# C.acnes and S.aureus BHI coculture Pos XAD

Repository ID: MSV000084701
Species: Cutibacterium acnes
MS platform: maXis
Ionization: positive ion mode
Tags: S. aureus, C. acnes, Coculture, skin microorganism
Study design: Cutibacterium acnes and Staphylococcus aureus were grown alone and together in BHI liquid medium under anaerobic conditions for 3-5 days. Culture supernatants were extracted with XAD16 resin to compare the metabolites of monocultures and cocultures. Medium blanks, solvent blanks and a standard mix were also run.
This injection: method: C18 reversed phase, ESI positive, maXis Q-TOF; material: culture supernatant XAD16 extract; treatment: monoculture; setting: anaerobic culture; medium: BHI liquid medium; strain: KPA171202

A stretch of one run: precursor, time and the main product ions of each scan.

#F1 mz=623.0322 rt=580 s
[351.9568,107]
[393.9677,248]
[413.9794,129]
[415.9724,154]
[455.9868,176]
[475.9928,182]
[477.9881,335]
[540.0061,1000]
[558.0139,280]
[623.0345,967]

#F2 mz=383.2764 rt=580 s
[225.1549,130]
[234.1119,157]
[236.1264,100]
[263.1069,213]
[291.1673,486]
[292.1733,133]
[336.2322,423]
[337.2311,106]
[381.2859,495]
[383.2739,1000]

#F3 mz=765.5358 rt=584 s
[101.0726,43]
[183.1471,37]
[201.1189,29]
[234.0115,35]
[326.2096,31]
[334.2095,37]
[336.1148,30]
[359.0616,35]
[437.1990,96]
[765.5345,1000]

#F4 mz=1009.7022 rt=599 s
[157.1213,68]
[216.1649,26]
[221.0794,24]
[229.1149,24]
[229.1558,26]
[415.0805,23]
[437.1881,30]
[606.3001,26]
[1006.4788,25]
[1009.7053,1000]

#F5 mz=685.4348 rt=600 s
[201.1260,31]
[215.1361,74]
[251.0312,32]
[253.2015,30]
[257.1176,28]
[353.2538,33]
[409.2441,83]
[682.3185,30]
[683.3166,29]
[685.4380,1000]

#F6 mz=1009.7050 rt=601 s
[157.1241,64]
[158.1275,85]
[229.1521,60]
[383.1749,39]
[435.2257,48]
[452.1737,47]
[587.5389,41]
[665.3351,36]
[685.4466,44]
[1009.7053,1000]

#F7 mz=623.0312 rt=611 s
[393.9679,221]
[413.9719,121]
[415.9661,122]
[455.9891,156]
[475.9876,225]
[477.9881,299]
[540.0053,1000]
[541.0106,152]
[558.0189,327]
[623.0286,898]

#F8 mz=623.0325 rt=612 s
[289.9399,121]
[393.9693,241]
[415.9688,129]
[455.9880,236]
[475.9913,259]
[477.9876,527]
[540.0020,807]
[541.0060,151]
[558.0134,358]
[623.0306,1000]

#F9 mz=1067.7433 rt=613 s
[157.1225,57]
[167.0814,35]
[313.0293,32]
[322.1253,31]
[326.2273,32]
[351.1473,33]
[543.2004,31]
[1063.7794,38]
[1064.7765,30]
[1067.7419,1000]

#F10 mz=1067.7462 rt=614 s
[117.0898,42]
[132.0905,37]
[157.1221,42]
[233.1785,36]
[331.2459,47]
[405.1565,43]
[468.1797,37]
[569.1137,47]
[714.2782,34]
[1067.7490,1000]

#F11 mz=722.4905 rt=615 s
[439.2017,170]
[495.2630,468]
[496.2684,205]
[551.3260,650]
[552.3325,153]
[607.3918,467]
[608.3953,161]
[663.4536,200]
[664.4474,192]
[685.4325,1000]

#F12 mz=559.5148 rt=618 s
[104.9920,52]
[115.0072,64]
[130.0652,54]
[174.0012,68]
[267.0610,56]
[288.1235,52]
[329.1309,59]
[432.1059,57]
[517.2753,67]
[559.5195,1000]

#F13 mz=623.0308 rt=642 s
[351.9540,117]
[413.9740,220]
[415.9702,123]
[455.9870,126]
[475.9954,137]
[477.9873,406]
[540.0057,624]
[541.0146,113]
[558.0165,315]
[623.0298,1000]

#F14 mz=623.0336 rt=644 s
[289.9460,121]
[393.9761,153]
[413.9740,130]
[415.9785,170]
[455.9905,216]
[475.9906,330]
[477.9847,371]
[540.0094,839]
[558.0193,215]
[623.0314,1000]

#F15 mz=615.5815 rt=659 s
[124.0741,91]
[219.0302,63]
[287.0760,62]
[300.0656,60]
[339.1048,62]
[369.1797,63]
[428.0338,61]
[559.5097,234]
[560.5252,83]
[615.5833,1000]

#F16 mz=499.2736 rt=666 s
[169.1339,40]
[184.0753,107]
[216.0616,44]
[229.0933,79]
[321.0937,41]
[351.1467,50]
[386.2184,76]
[441.2314,45]
[455.2280,46]
[499.2718,1000]

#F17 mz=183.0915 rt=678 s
[110.0611,54]
[129.9797,53]
[136.0712,64]
[142.0654,94]
[167.0820,126]
[169.0730,68]
[183.0890,1000]

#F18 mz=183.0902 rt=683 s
[95.0510,58]
[98.9662,79]
[111.0920,55]
[167.0673,57]
[168.0718,120]
[183.0890,1000]

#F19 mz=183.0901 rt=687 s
[115.0518,111]
[116.0564,53]
[142.0621,63]
[160.9744,48]
[168.0663,61]
[183.0901,1000]

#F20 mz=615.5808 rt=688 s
[113.0982,60]
[283.0603,70]
[283.0892,56]
[327.1209,60]
[390.1268,48]
[500.1888,50]
[559.5270,51]
[562.1122,49]
[571.1360,64]
[615.5790,1000]

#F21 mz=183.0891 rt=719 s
[115.0530,102]
[137.0660,52]
[167.0593,52]
[168.0672,73]
[183.0913,1000]

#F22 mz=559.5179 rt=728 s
[135.0032,80]
[154.0698,59]
[158.0279,60]
[175.0298,79]
[176.0664,83]
[187.0922,58]
[291.0761,84]
[365.1220,60]
[437.1829,64]
[559.5153,1000]

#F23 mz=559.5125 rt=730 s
[175.0350,55]
[176.0624,104]
[219.0248,57]
[222.0221,47]
[267.1527,46]
[351.0455,49]
[384.1246,62]
[451.2780,46]
[519.2595,50]
[559.5167,1000]

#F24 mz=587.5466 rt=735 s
[161.0114,48]
[175.0346,114]
[214.0832,52]
[358.1632,52]
[427.1238,56]
[437.2014,63]
[451.2417,51]
[541.1871,50]
[569.1824,49]
[587.5475,1000]

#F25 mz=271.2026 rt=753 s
[126.0908,114]
[138.0898,71]
[167.1204,106]
[168.1023,472]
[183.1117,91]
[207.1475,260]
[212.1250,109]
[224.1277,157]
[225.1586,1000]
[226.1423,519]

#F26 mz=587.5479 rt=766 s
[171.1159,43]
[175.0354,50]
[176.0194,39]
[176.0668,41]
[287.0737,39]
[307.0625,59]
[313.0534,40]
[459.1028,38]
[526.1626,43]
[587.5480,1000]

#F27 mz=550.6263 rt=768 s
[162.0471,60]
[175.0251,75]
[210.0444,62]
[255.0666,72]
[257.0450,56]
[291.0882,62]
[307.0612,54]
[324.1859,58]
[434.0901,64]
[550.6224,1000]

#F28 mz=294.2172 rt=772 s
[125.0701,173]
[137.0699,105]
[184.0272,108]
[191.1186,83]
[221.1631,126]
[239.1372,97]
[247.1408,241]
[249.1592,1000]
[250.1645,207]
[294.2160,221]

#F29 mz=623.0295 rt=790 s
[331.9520,128]
[393.9678,218]
[413.9758,177]
[415.9701,115]
[455.9855,193]
[475.9939,280]
[477.9889,335]
[540.0022,871]
[558.0137,370]
[623.0314,1000]

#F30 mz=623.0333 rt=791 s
[331.9502,102]
[393.9688,238]
[413.9751,147]
[415.9810,134]
[455.9872,217]
[475.9942,223]
[477.9886,421]
[540.0054,1000]
[558.0160,307]
[623.0325,968]

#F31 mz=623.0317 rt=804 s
[331.9504,122]
[393.9695,327]
[413.9774,193]
[415.9721,198]
[455.9869,184]
[475.9908,258]
[477.9899,379]
[540.0061,960]
[558.0174,278]
[623.0348,1000]

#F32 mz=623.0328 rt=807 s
[289.9422,100]
[393.9693,244]
[413.9757,119]
[415.9688,112]
[455.9867,187]
[475.9916,217]
[477.9875,413]
[540.0069,1000]
[558.0159,340]
[623.0320,882]

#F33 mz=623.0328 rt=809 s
[331.9544,127]
[393.9717,203]
[413.9745,124]
[455.9868,207]
[475.9932,218]
[477.9886,393]
[540.0063,1000]
[541.0111,150]
[558.0171,296]
[623.0321,904]

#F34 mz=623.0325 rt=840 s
[393.9693,207]
[413.9744,144]
[415.9713,141]
[455.9856,190]
[475.9935,238]
[477.9885,418]
[540.0059,1000]
[541.0082,126]
[558.0165,317]
[623.0323,952]

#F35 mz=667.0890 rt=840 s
[477.9854,31]
[540.0008,103]
[541.0101,25]
[558.0149,36]
[622.0287,1000]
[623.0381,105]
[624.0352,40]

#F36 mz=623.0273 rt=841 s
[331.9478,115]
[393.9665,163]
[413.9724,146]
[415.9674,140]
[455.9845,196]
[475.9896,239]
[477.9860,426]
[540.0009,1000]
[558.0115,323]
[623.0258,916]
